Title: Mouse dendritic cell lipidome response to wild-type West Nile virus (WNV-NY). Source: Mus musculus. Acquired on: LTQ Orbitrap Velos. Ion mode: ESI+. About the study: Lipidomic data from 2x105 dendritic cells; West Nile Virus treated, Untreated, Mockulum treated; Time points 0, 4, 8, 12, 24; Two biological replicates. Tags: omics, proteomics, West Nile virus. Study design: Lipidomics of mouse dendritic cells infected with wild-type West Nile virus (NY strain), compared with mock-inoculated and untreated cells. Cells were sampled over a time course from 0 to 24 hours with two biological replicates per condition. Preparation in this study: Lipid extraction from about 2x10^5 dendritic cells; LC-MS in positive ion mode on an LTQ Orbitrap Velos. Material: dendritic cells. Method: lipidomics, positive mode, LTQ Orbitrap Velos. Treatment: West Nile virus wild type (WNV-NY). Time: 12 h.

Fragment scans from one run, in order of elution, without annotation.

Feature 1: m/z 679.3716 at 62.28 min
++ (4-15%): 309.2972, 310.2421, 322.0023, 367.7343, 381.3639, 441.4844, 447.4308, 450.5228, 469.2963, 472.3116, 493.5059, 521.5906, 537.8002, 538.5502, 567.2177, 605.5426, 607.7469, 620.0870, 621.7476, 662.3314, 662.9468
+++ (15-50%): 185.0750, 423.4316, 451.5153, 623.4115
++++ (>50%): 184.0092, 661.4822

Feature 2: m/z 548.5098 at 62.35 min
+++ (15-50%): 127.0784, 163.8906, 214.0655, 265.2537, 282.2805, 282.2987, 380.8422, 385.7560, 399.1532, 490.7287, 504.1427, 508.0571, 531.5754
++++ (>50%): 284.2969

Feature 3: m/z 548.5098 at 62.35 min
++ (4-15%): 284.3297, 419.3864
+++ (15-50%): 282.2326, 530.5908, 531.5769
++++ (>50%): 475.3677

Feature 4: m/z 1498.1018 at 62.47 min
++ (4-15%): 737.9282, 741.6816, 762.7777, 765.9943, 767.2117, 780.5469, 792.8610, 808.6844, 851.8641, 949.7814, 957.6071, 1310.6261, 1454.2991
+++ (15-50%): 746.6740, 782.6323, 806.8188, 915.7523
++++ (>50%): 732.6982, 766.6013

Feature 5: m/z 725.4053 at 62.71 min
++ (4-15%): 361.2659, 363.3336, 666.6411, 669.4213
+++ (15-50%): 333.3398, 339.9879, 362.2760, 365.2568, 584.5779, 707.6956, 708.4185
++++ (>50%): 351.3292, 364.2531

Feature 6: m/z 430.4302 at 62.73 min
++ (4-15%): 165.0906, 166.1915, 182.0133, 209.0253, 209.8647, 219.2156, 249.1316, 261.2783, 265.1933, 329.3356, 344.3142, 346.4285, 359.7706, 361.3990, 374.3253, 388.4420, 414.3696, 421.7886
+++ (15-50%): 318.9458, 341.0953, 343.0630, 412.5000
++++ (>50%): 311.3060, 320.9160, 342.1119, 413.4015

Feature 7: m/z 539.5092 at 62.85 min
++ (4-15%): 150.0454, 151.0430, 167.0557, 232.9770, 254.2497, 255.2556, 272.2809, 281.0534, 281.2995, 282.0532, 283.0520, 284.0511, 310.3123, 312.3211, 327.3458, 328.3433, 329.3425, 346.9810, 347.9795, 410.3880, 417.0376, 427.1479
+++ (15-50%): 149.0466, 284.2886, 299.0648, 299.3089, 300.0655, 301.0625, 301.3168, 302.0618, 311.3162, 418.0399, 483.2118
++++ (>50%): 282.2821, 283.2853, 300.3126

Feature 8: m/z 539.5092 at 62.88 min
++ (4-15%): 281.3158, 282.3002, 520.9449, 522.1790
++++ (>50%): 521.5571

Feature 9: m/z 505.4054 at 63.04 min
++ (4-15%): 221.0852, 223.1237, 281.1502, 282.0836, 284.1860, 343.0750, 403.4036, 415.3227, 416.1219, 431.5087, 449.4965, 451.2798, 477.6505, 486.9063
+++ (15-50%): 283.1401, 417.1703, 433.4955, 488.3687
++++ (>50%): 487.5597

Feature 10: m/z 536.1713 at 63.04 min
++ (4-15%): 221.0868, 223.0662, 239.0975, 254.2509, 271.2777, 308.2977, 325.3248, 341.0215
+++ (15-50%): 149.0466, 167.0573, 281.0544, 344.9801, 359.0323, 415.0415
++++ (>50%): 299.0652

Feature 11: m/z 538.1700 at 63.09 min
++ (4-15%): 150.0453, 151.0429, 169.0536, 221.0865, 223.0669, 239.0965, 253.2669, 283.2861, 300.3125, 309.3300, 343.0194, 346.9774, 359.0319, 360.0328, 408.3877, 415.0406, 447.3875
+++ (15-50%): 167.0572, 254.2509, 271.2774, 281.0541, 281.2981, 282.0545, 283.0510, 300.0653, 310.3130, 327.3403, 361.0302, 416.0418, 505.1113
++++ (>50%): 149.0464, 282.2821, 299.0648, 299.3090, 301.0623, 417.0389

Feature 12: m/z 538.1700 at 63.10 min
++ (4-15%): 253.2959, 283.0989, 299.3053, 309.3426, 447.4526, 519.5714, 521.7254
+++ (15-50%): 281.2415, 282.2724, 505.1612
++++ (>50%): 521.0807

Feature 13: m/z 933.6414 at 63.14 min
++ (4-15%): 100.1283, 195.0796, 301.0318, 369.4063, 421.2979, 470.8041, 501.0173, 623.7062, 663.0117, 742.9423, 765.3904
+++ (15-50%): 821.4561
++++ (>50%): 877.5179

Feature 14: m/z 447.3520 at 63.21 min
++ (4-15%): 149.0615, 429.4288
+++ (15-50%): 99.1094, 307.1840
++++ (>50%): 141.0522, 289.0548

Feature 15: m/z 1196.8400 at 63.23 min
++ (4-15%): 163.1140, 205.1239, 415.1800, 416.1839, 471.2427, 472.2447, 528.3098, 712.2908, 713.2969, 729.2928, 730.3022, 768.3540, 787.4819, 824.4058, 825.4203
+++ (15-50%): 220.1801, 565.2406, 619.2969, 621.3038, 675.3590, 677.3658, 731.4213, 788.4905, 789.4931, 844.5540, 845.5551, 900.6174, 901.6185
++++ (>50%): 219.1766, 563.2343, 564.2371, 620.3010, 676.3641, 732.4269, 733.4299

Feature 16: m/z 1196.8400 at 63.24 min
++ (4-15%): 565.3069, 621.3262, 784.7279, 788.5074, 789.4955, 844.4856, 845.6100, 896.7834, 900.6589, 901.6777, 953.9359, 954.6808, 955.5485
+++ (15-50%): 563.2366, 564.2469, 619.3097, 620.3223, 675.3846, 676.4299, 677.4462, 729.2219, 733.5162, 785.5393, 840.7594, 897.8273, 898.6642, 899.5203
++++ (>50%): 730.3381, 731.3480, 732.4592, 786.4214, 787.3936, 841.6602, 842.5077, 843.4169

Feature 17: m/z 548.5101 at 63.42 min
++ (4-15%): 265.3072, 281.2860, 310.3363, 419.3516, 474.4322, 476.5443, 493.3239, 548.5129
+++ (15-50%): 282.2587, 284.2730, 531.4574
++++ (>50%): 475.4034, 530.5878

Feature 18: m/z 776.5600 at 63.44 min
++ (4-15%): 436.4256
+++ (15-50%): 385.3166, 386.2999, 387.3121, 635.5950, 758.5708
++++ (>50%): 390.3119, 391.3169, 392.3230

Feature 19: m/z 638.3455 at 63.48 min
++ (4-15%): 337.0277, 393.0902, 394.0934, 525.1848, 581.2490
+++ (15-50%): 526.1891
++++ (>50%): 582.2516

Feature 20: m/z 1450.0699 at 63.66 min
++ (4-15%): 496.2760, 706.8118, 716.6465, 732.7094, 760.6292, 870.7634, 931.1243, 1179.9384
+++ (15-50%): 608.4675, 718.4500, 772.9852, 902.7544, 941.6453
++++ (>50%): 692.7069, 758.7769

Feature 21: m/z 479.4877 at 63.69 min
++ (4-15%): 387.4384, 389.4547, 407.4268
+++ (15-50%): 405.4540
++++ (>50%): 425.4294

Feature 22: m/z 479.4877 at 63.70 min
++ (4-15%): 387.4200, 389.4332, 407.4175
+++ (15-50%): 405.4522
++++ (>50%): 425.4469

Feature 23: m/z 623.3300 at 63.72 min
++ (4-15%): 567.2658
+++ (15-50%): 361.0952
++++ (>50%): 417.1527

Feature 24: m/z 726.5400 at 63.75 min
+++ (15-50%): 361.3097, 362.3083, 363.3207, 585.6027, 708.6250
++++ (>50%): 364.2996, 365.2965, 366.2927

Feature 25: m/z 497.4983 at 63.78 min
++ (4-15%): 441.2524, 480.4839
++++ (>50%): 479.5333

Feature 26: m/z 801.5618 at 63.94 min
++ (4-15%): 184.0253, 203.1217, 560.2803, 728.4911, 783.8831
+++ (15-50%): 784.5846
++++ (>50%): 219.1183

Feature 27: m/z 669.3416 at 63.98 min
++ (4-15%): 650.4941
+++ (15-50%): 340.0237
++++ (>50%): 295.2762, 652.1726

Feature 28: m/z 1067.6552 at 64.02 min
++ (4-15%): 787.3384
+++ (15-50%): 1011.5916
++++ (>50%): 843.4031, 899.4665, 955.5295

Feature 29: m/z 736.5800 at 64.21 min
++ (4-15%): 186.0131
+++ (15-50%): 185.0024
++++ (>50%): 184.0123

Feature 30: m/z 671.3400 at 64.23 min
++ (4-15%): 341.1244, 342.0213, 652.8438, 654.9838
+++ (15-50%): 295.3063, 296.3498, 297.3445
++++ (>50%): 654.1886

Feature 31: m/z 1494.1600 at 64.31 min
++ (4-15%): 748.6134, 917.5718, 943.7610, 1435.0522
+++ (15-50%): 774.7068
++++ (>50%): 734.5811, 760.6064

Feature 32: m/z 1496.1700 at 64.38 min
++ (4-15%): 748.5411, 750.6201, 774.5621, 775.6228, 776.6010, 918.6910, 919.6693, 943.5533, 944.7639, 945.6505
+++ (15-50%): 736.5779, 749.6449, 1437.0249
++++ (>50%): 734.6035, 735.5859, 760.6083, 761.6506, 762.5847

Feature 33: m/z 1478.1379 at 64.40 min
++ (4-15%): 732.6561, 748.8240, 758.7201, 774.7855, 917.6736, 943.6780, 1419.3932
+++ (15-50%): 734.6895
++++ (>50%): 718.6046, 744.6991, 760.7046

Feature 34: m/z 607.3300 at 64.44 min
++ (4-15%): 222.9922, 241.0540, 242.0530, 271.1779, 273.2122, 281.0836, 297.0800, 298.1065, 299.1058, 323.3360, 343.0519, 344.0981, 354.2531, 400.1754, 438.2010, 493.2520, 549.4553, 589.6038
+++ (15-50%): 272.1860, 279.0855, 280.0712, 335.1626, 336.1645, 337.1535, 494.2166, 495.2222, 550.3025
++++ (>50%): 551.3082

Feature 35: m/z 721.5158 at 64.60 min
++ (4-15%): 186.0688, 280.2962, 479.6511, 552.5588, 578.6586, 579.6837, 649.6764, 703.8340
+++ (15-50%): 184.9890, 580.6151
++++ (>50%): 184.0048

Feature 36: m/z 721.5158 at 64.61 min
++ (4-15%): 186.0928, 297.2740, 397.3328, 437.4592, 479.5287, 552.6484, 578.6260, 579.6051, 665.3719, 703.6360
+++ (15-50%): 185.0665, 580.5613
++++ (>50%): 184.0256

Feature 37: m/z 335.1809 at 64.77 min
++ (4-15%): 205.0243, 213.1478, 215.1213, 277.1621, 279.7161, 281.1194
+++ (15-50%): 223.0172, 243.1655, 271.2139
++++ (>50%): 279.1031

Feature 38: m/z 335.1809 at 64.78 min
++ (4-15%): 205.0654, 213.1522, 215.1170, 277.1134, 281.1100
+++ (15-50%): 223.0096, 243.1700, 271.1821
++++ (>50%): 279.0862

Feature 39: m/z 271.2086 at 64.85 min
++ (4-15%): 158.1847
+++ (15-50%): 159.0858
++++ (>50%): 215.1282

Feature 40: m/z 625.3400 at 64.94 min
++ (4-15%): 147.0235, 148.0269, 165.0341, 230.2848, 268.2669, 278.2712, 300.9830, 354.1952, 355.1997, 361.0965, 372.2023, 389.1597, 392.1658, 395.0975, 403.6644, 596.2850, 602.8470
+++ (15-50%): 118.0147, 362.1027, 363.1063, 388.1584, 417.1644, 418.1668, 419.1696, 625.3374
++++ (>50%): 117.0112
